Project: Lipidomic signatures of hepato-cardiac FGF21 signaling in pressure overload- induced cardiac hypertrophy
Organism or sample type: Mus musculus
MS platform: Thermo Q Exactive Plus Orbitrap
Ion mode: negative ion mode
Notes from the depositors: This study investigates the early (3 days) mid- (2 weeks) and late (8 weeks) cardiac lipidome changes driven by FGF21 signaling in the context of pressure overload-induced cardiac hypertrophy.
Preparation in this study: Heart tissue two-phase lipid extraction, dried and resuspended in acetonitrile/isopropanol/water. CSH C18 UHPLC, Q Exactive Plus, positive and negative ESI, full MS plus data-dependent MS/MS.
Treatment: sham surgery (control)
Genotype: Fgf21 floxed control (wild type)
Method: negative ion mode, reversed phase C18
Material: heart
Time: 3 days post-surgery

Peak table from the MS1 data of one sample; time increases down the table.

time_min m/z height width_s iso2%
14.21 1076.7698 2.1e5 5 34
14.21 771.6392 2.1e5 6 -
14.21 804.6048 1.9e5 3 -
14.21 273.0171 1.4e5 81 -
14.21 1033.7493 1.1e5 6 -
14.21 368.9997 9.7e4 222 -
14.21 212.9972 8.3e4 4 -
14.21 332.9986 8.0e4 66 -
14.21 244.9853 7.7e4 81 -
14.21 557.0257 7.1e4 103 -
14.21 597.0190 7.0e4 92 -
14.21 525.0193 6.5e4 64 -
14.22 812.6085 1.8e5 5 -
14.22 938.6870 1.3e5 7 -
14.22 746.5413 1.2e5 4 -
14.22 774.6028 1.1e5 4 -
14.22 601.0310 7.5e4 47 -
14.22 693.0382 6.7e4 22 -
14.23 226.9945 1.6e5 81 -
14.23 257.0052 9.4e4 63 -
14.23 349.0138 8.5e4 32 -
14.23 219.0045 8.3e4 47 -
14.23 401.0426 7.1e4 63 -
14.23 513.0192 6.6e4 10 -
14.25 620.6013 3.1e5 4 -
14.25 778.5884 3.0e5 5 -
14.25 826.6347 2.4e5 6 -
14.25 784.6235 2.2e5 5 -
14.25 186.9979 1.2e5 93 -
14.25 415.0216 1.1e5 67 -
14.25 300.9921 1.1e5 31 -
14.25 238.9947 8.3e4 67 -
14.25 252.9906 7.9e4 36 -
14.25 629.0622 7.8e4 15 -
14.25 335.0143 7.6e4 92 -
14.25 284.9972 7.2e4 92 -
14.25 228.9907 6.9e4 32 -
14.25 563.0336 6.9e4 55 -
14.25 216.9924 6.7e4 80 -
14.25 643.0411 6.6e4 82 -
